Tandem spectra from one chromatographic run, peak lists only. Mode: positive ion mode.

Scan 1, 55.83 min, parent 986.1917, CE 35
strong (>30%): 775.7344 853.1550 881.7699 900.4387 959.1086
medium (5-30%): 497.9523 662.3706 716.1595 796.7727

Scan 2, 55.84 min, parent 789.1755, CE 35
strong (>30%): 456.3815 674.2056 771.2687
medium (5-30%): 772.5347

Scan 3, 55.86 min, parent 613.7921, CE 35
strong (>30%): 359.0671 543.6308 572.8338 595.2911
medium (5-30%): 381.2481 473.1136

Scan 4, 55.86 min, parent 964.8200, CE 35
strong (>30%): 934.1489
medium (5-30%): 892.5318 909.2402

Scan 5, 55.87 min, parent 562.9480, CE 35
strong (>30%): 343.2802 427.0372 516.2561 519.4359 534.7067 545.3571
medium (5-30%): 238.8590 276.1018 281.1050 339.1077 405.2002 419.3250 429.3724 457.0165 503.4854 508.0073 546.6071

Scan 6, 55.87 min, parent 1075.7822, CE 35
strong (>30%): 1057.8064
medium (5-30%): 576.8053 699.9961

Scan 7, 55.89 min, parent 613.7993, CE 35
strong (>30%): 519.8730 596.3184
medium (5-30%): 426.9352 527.3156 572.2365 595.5649

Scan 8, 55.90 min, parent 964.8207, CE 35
strong (>30%): 792.2195 896.0375 915.5031
medium (5-30%): 947.6404 949.5803

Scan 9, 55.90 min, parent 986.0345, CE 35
strong (>30%): 827.6338 874.0061
medium (5-30%): 571.4062 728.8196 780.3973 865.2151 958.5975

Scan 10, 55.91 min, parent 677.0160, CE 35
strong (>30%): 628.6371 635.4787
medium (5-30%): 315.0434 327.3007

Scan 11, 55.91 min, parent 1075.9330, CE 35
strong (>30%): 1054.7548
medium (5-30%): 1044.0208

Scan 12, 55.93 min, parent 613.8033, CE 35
strong (>30%): 577.7647

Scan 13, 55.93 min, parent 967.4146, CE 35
strong (>30%): 627.6143 913.2288

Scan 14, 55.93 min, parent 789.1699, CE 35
strong (>30%): 514.3383 543.4821 634.7451 683.2187 774.5294 779.4567
medium (5-30%): 771.0945

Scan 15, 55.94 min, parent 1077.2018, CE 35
strong (>30%): 969.9135 1061.1362

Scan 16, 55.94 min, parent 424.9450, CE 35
strong (>30%): 407.3155
medium (5-30%): 220.8985 229.2393 251.0841 289.0916 293.3185 295.1514 340.1093 352.1076 365.9512 381.1653 386.8298 389.2487 406.4366

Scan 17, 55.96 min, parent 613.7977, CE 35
strong (>30%): 596.4600

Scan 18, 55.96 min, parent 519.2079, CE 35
strong (>30%): 391.2872 455.3002 472.4907 483.1116 484.9430
medium (5-30%): 470.3649

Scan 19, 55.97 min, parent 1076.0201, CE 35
strong (>30%): 956.7478
medium (5-30%): 984.6625

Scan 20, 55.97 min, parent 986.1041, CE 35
strong (>30%): 711.7365

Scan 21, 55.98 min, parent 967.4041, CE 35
strong (>30%): 651.1659
medium (5-30%): 344.3723

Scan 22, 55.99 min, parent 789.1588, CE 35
strong (>30%): 301.4443

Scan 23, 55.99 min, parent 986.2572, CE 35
strong (>30%): 969.6329
medium (5-30%): 441.3712 572.4730 743.5811 864.0383 915.1207 918.1946 928.9084 944.0452 958.8932 966.0951 967.3376

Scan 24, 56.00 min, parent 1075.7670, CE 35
strong (>30%): 950.8372

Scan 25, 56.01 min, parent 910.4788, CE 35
strong (>30%): 544.1390 640.4609 771.9547 867.4318
medium (5-30%): 547.9772 854.0756 862.3535

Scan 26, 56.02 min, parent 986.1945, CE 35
strong (>30%): 517.7412 914.2477 969.2798
medium (5-30%): 573.9420 677.1107 732.2635

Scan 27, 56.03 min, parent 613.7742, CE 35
strong (>30%): 225.2681 365.2371 484.3162 547.1520 567.1509 595.7314
medium (5-30%): 383.3469

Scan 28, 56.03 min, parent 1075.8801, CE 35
strong (>30%): 647.8149 807.9442 992.0259

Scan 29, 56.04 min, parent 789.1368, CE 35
strong (>30%): 647.6483 754.3876
medium (5-30%): 709.7598

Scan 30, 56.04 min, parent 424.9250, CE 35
strong (>30%): 263.0630 323.1518 390.2956 394.2081 405.9447 407.1905
medium (5-30%): 177.1491 185.2020 187.1544 221.8817 305.0964 324.0138 365.3422 367.4002 368.1064 389.1115 396.3824 408.2066 415.7754
weak (<5%): 375.3885

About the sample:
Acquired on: LTQ-FT (Thermo Fisher Scientific)
Sample: a blank or control run
Project: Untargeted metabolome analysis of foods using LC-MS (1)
